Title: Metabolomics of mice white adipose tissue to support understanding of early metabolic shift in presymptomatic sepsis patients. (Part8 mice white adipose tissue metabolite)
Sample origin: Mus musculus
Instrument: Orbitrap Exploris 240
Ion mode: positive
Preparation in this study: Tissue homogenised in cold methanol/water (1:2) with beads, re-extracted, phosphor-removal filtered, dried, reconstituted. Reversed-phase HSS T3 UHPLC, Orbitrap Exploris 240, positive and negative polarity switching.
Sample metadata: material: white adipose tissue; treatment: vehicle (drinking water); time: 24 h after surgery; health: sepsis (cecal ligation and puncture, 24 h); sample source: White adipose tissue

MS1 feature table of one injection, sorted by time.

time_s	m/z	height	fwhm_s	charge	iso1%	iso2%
7	308.900	1.0e5	58	-	-	-
7	485.811	7.7e4	52	-	-	-
8	278.889	8.5e4	11	-	-	-
8	104.963	3.4e5	19	-	-	-
8	191.972	3.2e5	58	-	-	-
8	88.968	1.7e5	18	-	-	-
8	130.963	1.3e5	11	-	-	-
8	159.982	7.6e4	11	-	-	-
9	119.959	1.8e5	61	-	-	-
9	103.979	7.1e4	30	-	-	-
11	79.956	4.5e5	31	-	-	-
11	96.982	2.2e5	31	-	-	-
11	98.980	1.1e5	27	-	-	-
11	97.966	9.9e4	35	-	-	-
12	81.954	2.0e5	28	-	-	-
14	173.029	2.6e5	22	-	-	-
14	403.860	9.5e4	19	-	-	-
16	159.013	7.6e5	32	1	3	9
18	417.840	1.6e5	27	-	-	-
18	429.824	1.3e5	35	-	-	-
18	157.018	8.7e4	29	-	-	-
18	258.901	9.2e4	40	-	-	-
19	158.017	8.1e4	28	-	-	-
21	677.335	7.8e4	14	1	33	-
22	118.086	8.4e5	6	-	-	-
23	431.819	5.0e5	40	1	20	19
23	430.823	7.3e4	41	-	-	-
26	400.800	1.9e5	49	-	-	-
29	480.836	1.2e5	44	-	-	-
32	418.811	1.2e5	48	-	-	-
34	89.964	5.5e5	27	-	-	-
34	132.958	5.1e5	24	-	-	-
35	462.825	3.2e5	44	-	-	-
35	460.830	8.2e4	46	-	-	-
35	463.808	7.8e4	40	-	-	-
37	137.970	7.5e4	60	-	-	-
37	482.835	6.7e4	40	-	-	-
40	89.964	6.4e5	9	-	-	-
41	467.801	6.7e4	52	-	-	-
42	172.992	1.9e5	49	-	-	-
44	118.086	7.8e5	5	-	-	-
45	135.969	3.6e5	57	-	-	-
48	176.972	1.9e5	44	-	-	-
48	90.971	1.1e5	47	-	-	-
50	282.883	1.1e5	53	-	-	-
50	281.899	8.6e4	53	-	-	-
50	263.889	2.4e5	54	-	-	-
51	118.086	7.8e5	4	-	-	-
51	484.828	1.3e5	43	-	-	-
53	89.964	6.7e5	20	1	3	-
53	264.873	2.8e5	55	-	-	-
54	115.963	1.3e5	57	-	-	-
55	305.148	6.2e5	3	1	13	39
55	265.145	4.4e5	3	1	13	38
55	303.148	4.1e5	3	-	-	-
55	293.119	3.4e5	3	1	16	64
55	73.969	3.4e5	45	-	-	-
55	204.220	2.5e5	3	-	-	-
55	118.966	1.8e5	49	-	-	-
55	217.239	1.7e5	3	-	-	-
55	130.142	1.4e5	5	-	-	-
55	162.956	1.2e5	24	-	-	-
55	297.115	9.8e4	3	-	-	-
55	259.143	8.6e4	3	-	-	-
55	449.078	8.3e4	3	-	-	-
55	85.089	7.9e4	3	-	-	-
55	256.134	7.0e4	3	-	-	-
55	177.956	9.0e4	37	-	-	-
55	72.961	6.7e4	35	-	-	-
56	118.086	8.2e5	6	-	-	-
57	208.087	3.6e5	3	-	-	-
57	75.092	2.5e5	4	-	-	-
57	147.163	1.8e5	3	-	-	-
57	210.085	1.6e5	3	-	-	-
57	246.090	1.3e5	4	-	-	-
57	160.181	1.0e5	4	-	-	-
58	248.090	3.0e5	5	1	8	37
59	118.086	7.9e5	5	-	-	-
59	80.049	2.7e5	22	-	-	-
60	266.911	1.3e5	4	-	-	-
60	218.186	1.2e5	5	-	-	-
61	119.019	7.8e5	4	1	13	14
61	148.976	7.5e5	4	-	-	-
61	102.970	7.1e5	3	-	-	-
61	232.928	6.8e5	3	-	-	-
61	248.900	6.0e5	4	1	3	9
61	216.951	6.0e5	3	1	12	16
61	116.986	4.9e5	3	-	-	-
61	86.993	4.6e5	3	1	13	11
61	101.008	4.2e5	3	1	13	14
61	214.918	3.9e5	3	-	-	-
61	234.961	3.6e5	3	-	-	-
61	132.998	2.9e5	3	1	9	60
61	230.890	2.1e5	4	-	-	-
61	250.939	2.0e5	3	-	-	-
61	218.984	1.4e5	3	-	-	-
61	474.830	1.3e5	3	-	-	-
61	114.988	1.3e5	3	-	-	-
61	362.885	1.3e5	3	-	-	-
61	346.908	1.2e5	3	-	-	-
61	88.953	1.1e5	3	-	-	-
61	458.856	1.1e5	3	-	-	-
61	68.982	1.0e5	3	-	-	-
61	344.876	9.2e4	3	-	-	-
61	151.009	9.2e4	3	-	-	-
61	249.949	9.0e4	3	1	15	25
61	147.014	8.8e4	3	-	-	-
61	166.986	8.5e4	4	-	-	-
61	125.953	8.2e4	3	-	-	-
61	378.858	8.2e4	3	-	-	-
61	86.009	7.6e4	3	-	-	-
61	247.916	7.3e4	3	-	-	-
63	133.097	2.9e5	3	-	-	-
64	261.037	3.0e5	6	-	-	-
64	115.087	9.7e4	6	-	-	-
64	304.895	7.5e5	2	-	-	-
64	174.009	4.4e5	3	-	-	-
64	83.060	3.2e5	5	-	-	-
64	236.907	3.1e5	3	-	-	-
64	298.187	2.4e5	3	-	-	-
64	113.084	1.9e5	3	-	-	-
64	177.061	1.3e5	3	-	-	-
64	326.983	1.3e5	3	-	-	-
64	168.919	1.2e5	3	-	-	-
65	190.912	8.0e5	3	-	-	-
65	248.891	7.6e5	2	-	-	-
65	191.077	6.9e5	3	-	-	-
65	169.095	5.0e5	3	-	-	-
65	207.051	4.5e5	3	-	-	-
65	320.868	3.6e5	3	-	-	-
65	262.907	2.1e5	2	-	-	-
65	182.902	2.0e5	4	-	-	-
65	156.042	1.7e5	3	-	-	-
65	84.911	1.3e5	3	-	-	-
65	276.871	1.2e5	2	-	-	-
65	336.842	1.1e5	3	-	-	-
65	225.016	9.2e4	5	-	-	-
65	169.930	6.9e4	3	-	-	-
66	305.001	3.0e5	3	-	-	-
66	184.108	1.6e5	7	-	-	-
66	320.975	1.3e5	3	-	-	-
66	124.937	1.2e5	3	-	-	-
66	297.035	1.2e5	3	-	-	-
66	82.945	7.5e5	3	-	-	-
66	283.019	6.6e5	5	-	-	-
66	120.966	5.3e5	3	-	-	-
66	98.919	4.1e5	3	-	-	-
66	164.008	3.8e5	3	-	-	-
66	298.993	1.7e5	4	-	-	-
66	192.987	1.2e5	3	-	-	-
67	130.086	7.6e5	3	-	-	-
67	142.026	6.4e5	4	-	-	-
67	98.984	6.0e5	3	-	-	-
67	253.008	3.5e5	3	-	-	-
67	243.026	3.4e5	4	-	-	-
67	195.003	3.0e5	3	-	-	-
67	182.102	2.7e5	2	-	-	-
67	275.053	2.7e5	5	-	-	-
67	116.071	2.6e5	4	-	-	-
67	109.028	2.1e5	3	-	-	-
67	84.081	1.9e5	3	-	-	-
67	107.930	1.2e5	5	-	-	-
67	127.039	1.0e5	7	-	-	-
67	144.102	9.2e4	5	-	-	-
68	185.960	7.4e5	3	-	-	-
68	161.128	6.6e5	3	-	-	-
68	88.039	6.3e5	3	-	-	-
68	163.978	4.1e5	3	-	-	-
68	191.139	3.9e5	3	-	-	-
68	173.021	3.8e5	3	-	-	-
68	262.051	3.3e5	3	-	-	-
68	116.034	3.2e5	3	-	-	-
68	87.055	2.9e5	2	-	-	-
68	157.074	2.1e5	3	-	-	-
68	309.166	2.1e5	2	-	-	-
68	97.028	1.9e5	4	-	-	-
68	74.024	1.7e5	3	-	-	-
68	231.026	1.5e5	3	-	-	-
68	143.049	1.4e5	3	-	-	-
68	108.011	7.7e5	3	-	-	-
68	346.912	6.9e5	3	-	-	-
68	185.071	6.7e5	3	-	-	-
68	344.915	6.5e5	2	-	-	-
68	125.000	6.1e5	3	-	-	-
68	492.004	5.9e5	3	-	-	-
68	420.931	5.5e5	2	-	-	-
68	325.001	4.6e5	2	-	-	-
68	109.076	4.1e5	3	-	-	-
68	398.034	3.5e5	3	-	-	-
68	422.928	3.2e5	2	-	-	-
68	420.016	2.8e5	3	-	-	-
68	146.982	2.4e5	3	-	-	-
68	257.247	1.8e5	298	-	-	-
68	127.021	1.7e5	3	-	-	-
68	523.048	1.6e5	3	-	-	-
68	295.000	1.6e5	3	-	-	-
68	304.956	1.3e5	3	-	-	-
68	334.014	1.2e5	2	-	-	-
68	127.019	9.1e4	3	-	-	-
69	272.089	8.2e5	3	-	-	-
